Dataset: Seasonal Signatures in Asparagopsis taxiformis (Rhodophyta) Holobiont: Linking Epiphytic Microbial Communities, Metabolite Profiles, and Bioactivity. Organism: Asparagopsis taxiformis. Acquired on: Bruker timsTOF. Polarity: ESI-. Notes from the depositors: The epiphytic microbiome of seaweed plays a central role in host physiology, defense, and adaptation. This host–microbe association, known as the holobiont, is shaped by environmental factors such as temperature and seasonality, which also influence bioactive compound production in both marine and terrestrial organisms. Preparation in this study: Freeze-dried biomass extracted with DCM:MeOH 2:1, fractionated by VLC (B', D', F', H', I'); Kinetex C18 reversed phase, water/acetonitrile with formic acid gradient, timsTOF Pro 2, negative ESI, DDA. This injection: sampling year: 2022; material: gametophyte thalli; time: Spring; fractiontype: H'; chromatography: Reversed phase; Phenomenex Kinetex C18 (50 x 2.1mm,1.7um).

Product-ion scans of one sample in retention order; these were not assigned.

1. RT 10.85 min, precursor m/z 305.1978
{"mz": [219.0883, 220.0912, 289.1664, 305.1952], "h": [100, 29, 72, 69]}

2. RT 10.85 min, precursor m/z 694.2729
{"mz": [218.8328, 531.3740, 636.5211, 650.5473], "h": [72, 100, 73, 88]}

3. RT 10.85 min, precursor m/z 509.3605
{"mz": [363.1822, 433.2603], "h": [100, 91]}

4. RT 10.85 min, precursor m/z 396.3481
{"mz": [299.2575], "h": [100]}

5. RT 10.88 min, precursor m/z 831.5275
{"mz": [116.9293, 126.9058, 249.1866, 251.2023, 252.2037, 253.0939, 275.2021, 277.2162, 301.2176, 302.2211, 303.2331, 487.2909, 537.3083, 538.3126, 771.5050, 785.6689, 786.6792], "h": [5, 5, 5, 44, 8, 5, 6, 6, 100, 21, 5, 6, 10, 6, 6, 11, 6]}

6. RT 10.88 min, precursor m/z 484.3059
{"mz": [312.2861], "h": [100]}

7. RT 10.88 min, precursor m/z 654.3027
{"mz": [115.0179, 118.9907, 145.0282, 162.9833, 171.0072, 189.0181, 312.2905, 313.2937, 314.2916, 314.2982, 484.3066, 485.3100], "h": [5, 6, 13, 19, 10, 24, 100, 33, 5, 4, 34, 9]}

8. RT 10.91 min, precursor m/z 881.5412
{"mz": [301.2177, 302.2209, 537.3068], "h": [100, 20, 10]}

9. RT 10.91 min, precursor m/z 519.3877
{"mz": [473.3849, 474.3848, 475.3884], "h": [100, 31, 15]}

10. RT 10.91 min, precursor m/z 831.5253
{"mz": [249.1875, 251.2020, 252.2062, 253.0936, 275.2003, 277.2166, 301.2176, 302.2199, 487.2900, 537.3046, 538.3124, 771.5108, 785.6688, 786.6708], "h": [4, 54, 7, 6, 5, 5, 100, 17, 7, 12, 5, 5, 9, 7]}

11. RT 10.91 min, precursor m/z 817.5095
{"mz": [126.9058, 174.9841, 235.0826, 251.2010, 252.2049, 253.0912, 255.2340, 256.2237, 256.2377, 275.2015, 277.2113, 281.2485, 282.2502, 301.2184, 302.2207, 302.2479, 303.2242, 491.3232, 492.3244, 493.3274, 517.3344, 537.3105, 755.5677, 756.5671, 757.5690, 817.5132], "h": [6, 4, 8, 46, 12, 6, 77, 5, 20, 4, 5, 80, 12, 100, 22, 4, 6, 18, 9, 5, 4, 8, 23, 10, 5, 15]}

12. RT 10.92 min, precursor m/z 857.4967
{"mz": [116.9289, 126.9048, 235.0849, 255.2319, 275.1902, 276.2026, 301.2180, 541.3086, 797.5472, 857.4937], "h": [18, 38, 13, 19, 16, 20, 33, 11, 19, 100]}

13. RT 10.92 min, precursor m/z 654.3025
{"mz": [118.9930, 145.0275, 162.9836, 189.0179, 312.2910, 313.2950, 484.3068], "h": [5, 9, 8, 13, 100, 21, 36]}

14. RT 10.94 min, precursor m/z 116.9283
{"mz": [100.9260, 116.9286], "h": [43, 100]}

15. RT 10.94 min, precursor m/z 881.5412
{"mz": [301.2172, 302.2205, 537.3076], "h": [100, 17, 10]}

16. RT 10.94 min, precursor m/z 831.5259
{"mz": [249.1885, 251.2019, 252.2061, 253.0904, 275.2028, 301.2178, 302.2220, 487.2895, 537.3065, 538.3072, 772.5112, 785.6728, 786.6755], "h": [6, 48, 10, 8, 6, 100, 20, 6, 9, 5, 6, 15, 11]}

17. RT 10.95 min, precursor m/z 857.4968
{"mz": [116.9290, 126.9053, 255.2298, 275.2019, 301.2153, 302.2211, 305.2051, 537.3152, 779.5342, 780.5249, 799.5513, 811.5438, 857.4966], "h": [16, 29, 14, 23, 23, 13, 12, 15, 14, 11, 13, 11, 100]}

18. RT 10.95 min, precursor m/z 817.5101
{"mz": [100.0050, 116.9279, 126.9049, 143.0392, 235.0832, 249.1872, 250.1901, 251.2027, 252.2067, 253.0922, 255.2336, 256.2377, 275.2045, 277.2149, 281.2498, 282.2523, 301.2174, 302.2198, 303.2290, 447.9343, 491.3244, 492.3254, 517.3297, 518.3415, 537.3042, 557.1515, 755.5686, 756.5724, 757.5762, 817.5058], "h": [6, 11, 7, 4, 10, 4, 5, 39, 5, 13, 93, 13, 5, 6, 100, 26, 76, 17, 9, 7, 42, 7, 11, 5, 11, 5, 19, 17, 6, 6]}

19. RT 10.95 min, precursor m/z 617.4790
{"mz": [312.2971, 319.2291, 363.1855, 364.1847, 365.0153, 365.1811, 531.3721, 532.3738, 533.3680, 533.3821, 601.4484, 602.3687, 602.4548, 603.4515, 617.4813], "h": [6, 6, 87, 28, 5, 8, 92, 48, 11, 11, 100, 6, 48, 12, 31]}

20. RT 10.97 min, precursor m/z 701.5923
{"mz": [641.5729, 642.5753, 643.5755], "h": [100, 52, 14]}

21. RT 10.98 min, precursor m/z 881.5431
{"mz": [301.2176, 302.2203, 537.3077, 538.3082], "h": [100, 17, 11, 6]}

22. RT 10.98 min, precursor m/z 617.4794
{"mz": [126.9055, 287.1707, 311.2945, 363.1853, 364.1870, 365.1824, 531.3730, 532.3755, 533.3677, 601.4527, 602.4092, 602.4486, 603.4252, 617.4848], "h": [5, 6, 15, 70, 28, 9, 100, 37, 19, 87, 5, 38, 7, 25]}

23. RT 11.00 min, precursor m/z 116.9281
{"mz": [100.9262, 116.9286], "h": [35, 100]}

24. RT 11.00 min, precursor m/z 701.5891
{"mz": [641.5728, 642.5756, 643.5762], "h": [100, 49, 13]}

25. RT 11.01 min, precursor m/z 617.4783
{"mz": [284.2642, 311.2956, 312.2955, 363.1855, 364.1882, 365.1843, 531.3723, 532.3730, 533.3752, 601.4515, 602.4526, 603.4517, 617.4828], "h": [6, 11, 7, 100, 34, 16, 73, 46, 15, 82, 62, 12, 26]}

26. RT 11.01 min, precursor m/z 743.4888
{"mz": [116.9288, 126.9047, 157.0508, 227.1998, 228.2007, 249.1825, 301.2173, 373.2836, 441.2659, 459.2743, 460.2807, 632.5112, 679.4426, 743.4847], "h": [52, 45, 24, 36, 25, 35, 100, 26, 50, 55, 24, 29, 24, 74]}

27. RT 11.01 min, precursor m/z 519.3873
{"mz": [178.0514, 387.2643, 473.3852, 474.3872, 475.3860], "h": [4, 4, 100, 39, 10]}

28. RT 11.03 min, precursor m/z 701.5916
{"mz": [641.5731, 642.5760, 643.5747], "h": [100, 45, 12]}

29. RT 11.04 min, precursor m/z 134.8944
{"mz": [134.8945], "h": [100]}

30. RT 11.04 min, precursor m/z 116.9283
{"mz": [100.9261, 116.9284], "h": [27, 100]}

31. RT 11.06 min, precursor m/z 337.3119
{"mz": [336.3300, 337.2448, 337.3133], "h": [5, 4, 100]}

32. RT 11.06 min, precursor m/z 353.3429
{"mz": [306.1970, 353.3425], "h": [9, 100]}

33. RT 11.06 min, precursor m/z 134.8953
{"mz": [134.8950], "h": [100]}

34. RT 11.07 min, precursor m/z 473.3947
{"mz": [219.0853, 310.9985, 311.2955, 312.2985, 387.2752, 457.3531, 458.3537], "h": [30, 12, 100, 12, 12, 18, 11]}

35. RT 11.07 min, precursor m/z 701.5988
{"mz": [641.5732, 642.5762, 643.5773], "h": [100, 50, 13]}

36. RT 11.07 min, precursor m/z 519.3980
{"mz": [473.3566, 473.3861, 474.3894, 475.3774], "h": [4, 100, 31, 7]}

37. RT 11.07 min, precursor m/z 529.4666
{"mz": [311.2950, 529.4626], "h": [2, 100]}

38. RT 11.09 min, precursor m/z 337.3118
{"mz": [336.3311, 337.3115], "h": [3, 100]}

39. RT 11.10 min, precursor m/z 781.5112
{"mz": [235.0814, 249.1866, 250.1881, 251.1999, 252.2053, 253.2180, 254.2222, 305.2000, 487.2941, 489.3073, 490.3112, 701.5451, 702.5430, 721.4916, 722.4904], "h": [13, 88, 19, 19, 7, 100, 19, 9, 5, 14, 8, 7, 6, 16, 7]}

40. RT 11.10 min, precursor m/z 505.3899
{"mz": [100.0032], "h": [100]}
